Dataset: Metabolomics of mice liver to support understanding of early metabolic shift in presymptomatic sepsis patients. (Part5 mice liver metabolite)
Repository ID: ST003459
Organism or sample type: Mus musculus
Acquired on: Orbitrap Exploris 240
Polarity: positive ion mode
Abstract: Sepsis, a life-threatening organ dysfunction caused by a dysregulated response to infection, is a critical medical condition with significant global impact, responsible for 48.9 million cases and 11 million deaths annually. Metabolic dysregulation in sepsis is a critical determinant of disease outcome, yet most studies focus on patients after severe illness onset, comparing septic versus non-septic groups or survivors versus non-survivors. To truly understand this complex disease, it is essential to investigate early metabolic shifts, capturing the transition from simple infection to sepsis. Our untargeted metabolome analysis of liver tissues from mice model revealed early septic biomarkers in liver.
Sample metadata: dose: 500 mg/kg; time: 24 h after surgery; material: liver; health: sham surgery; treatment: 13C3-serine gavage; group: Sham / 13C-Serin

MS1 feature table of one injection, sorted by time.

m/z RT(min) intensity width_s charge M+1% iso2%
259.171 4.32 3.9e5 3 2 24 -
382.717 4.32 3.9e5 3 - - -
74.096 4.32 3.1e5 7 - - -
193.064 4.32 3.0e5 4 - - -
317.193 4.36 2.6e5 2 - - -
319.140 4.36 2.0e5 3 - - -
167.091 4.37 6.3e5 9 1 8 -
146.118 4.37 4.0e5 10 1 8 -
139.050 4.37 2.2e5 3 - - -
262.129 4.38 1.1e6 3 1 13 -
152.107 4.38 4.3e5 8 1 11 -
246.145 4.39 1.1e6 3 1 9 -
403.230 4.39 7.5e5 3 - - -
189.073 4.39 7.2e5 8 1 9 -
228.134 4.39 3.6e5 3 1 12 -
229.118 4.39 2.9e5 3 - - -
228.098 4.39 2.9e5 3 - - -
264.101 4.39 2.4e5 3 - - -
201.123 4.39 2.4e5 3 - - -
351.729 4.39 1.7e5 2 - - -
86.096 4.41 1.3e6 3 - - -
395.233 4.41 7.9e5 2 2 41 -
123.044 4.41 7.3e5 3 - - -
147.044 4.41 5.5e5 3 - - -
269.113 4.41 5.3e5 3 - - -
282.006 4.41 4.5e5 3 1 10 -
119.049 4.41 3.3e5 3 - - -
204.063 4.41 2.7e5 3 - - -
472.749 4.42 1.0e6 2 2 44 -
252.151 4.42 4.0e5 3 - - -
404.225 4.42 2.0e5 2 - - -
534.848 4.42 2.0e5 2 - - -
205.118 4.43 8.6e5 3 1 11 -
289.151 4.43 6.8e5 3 - - -
187.108 4.43 5.7e5 3 - - -
134.081 4.43 2.4e5 3 - - -
272.124 4.43 2.1e5 3 - - -
207.080 4.44 7.4e5 3 1 8 -
408.720 4.44 3.5e5 3 - - -
158.154 4.45 1.0e6 3 1 9 -
118.086 4.45 9.3e5 18 - - -
258.181 4.45 6.2e5 3 - - -
233.113 4.45 3.7e5 3 - - -
74.096 4.45 3.0e5 7 - - -
219.097 4.45 2.0e5 3 - - -
269.161 4.46 1.3e6 3 1 10 -
345.224 4.46 7.5e5 3 1 15 -
104.053 4.46 5.8e5 3 - - -
244.129 4.46 3.6e5 3 - - -
202.119 4.46 2.2e5 4 - - -
258.108 4.47 1.3e6 3 - - -
290.182 4.47 1.1e6 3 1 12 -
126.066 4.47 8.7e5 3 - - -
126.055 4.47 1.9e5 3 - - -
144.066 4.47 1.8e5 8 - - -
204.087 4.49 1.3e6 3 - - -
236.113 4.49 8.5e5 3 - - -
258.095 4.49 2.9e5 3 - - -
318.177 4.50 1.3e6 3 - - -
260.197 4.50 1.2e6 3 1 12 -
274.187 4.50 6.7e5 3 - - -
74.060 4.50 2.6e5 53 - - -
388.255 4.50 2.1e5 6 - - -
270.156 4.50 1.6e5 3 - - -
70.065 4.50 1.6e5 6 - - -
404.178 4.50 1.6e5 3 - - -
195.459 4.51 1.3e6 3 3 29 -
227.103 4.51 9.1e5 3 1 11 -
667.078 4.51 8.6e5 3 1 46 39
331.234 4.51 8.4e5 2 - - -
217.118 4.51 6.1e5 3 1 13 -
130.050 4.51 4.1e5 3 - - -
223.613 4.51 3.9e5 2 - - -
116.071 4.51 3.3e5 16 - - -
484.117 4.51 2.8e5 2 - - -
368.714 4.51 2.6e5 3 - - -
245.113 4.51 2.4e5 3 - - -
244.159 4.51 2.1e5 4 - - -
374.240 4.51 1.8e5 2 - - -
289.151 4.52 4.1e5 3 - - -
371.113 4.53 1.6e6 3 1 18 -
282.120 4.53 1.1e6 3 - - -
214.634 4.53 1.0e6 3 2 17 -
428.262 4.53 4.0e5 2 - - -
438.235 4.53 3.2e5 3 - - -
204.134 4.54 4.7e5 2 - - -
381.159 4.54 3.3e5 3 - - -
384.551 4.55 6.2e5 2 3 48 -
208.653 4.55 5.3e5 3 - - -
251.106 4.55 5.0e5 3 - - -
416.298 4.55 4.3e5 3 - - -
484.215 4.55 3.8e5 2 - - -
175.023 4.55 3.7e5 2 - - -
289.112 4.55 3.6e5 3 2 30 -
200.139 4.55 3.3e5 2 - - -
252.965 4.55 2.5e5 3 - - -
154.025 4.55 2.1e5 2 - - -
288.609 4.55 1.8e5 3 - - -
276.101 4.57 4.0e5 3 - - -
258.679 4.57 2.2e5 2 - - -
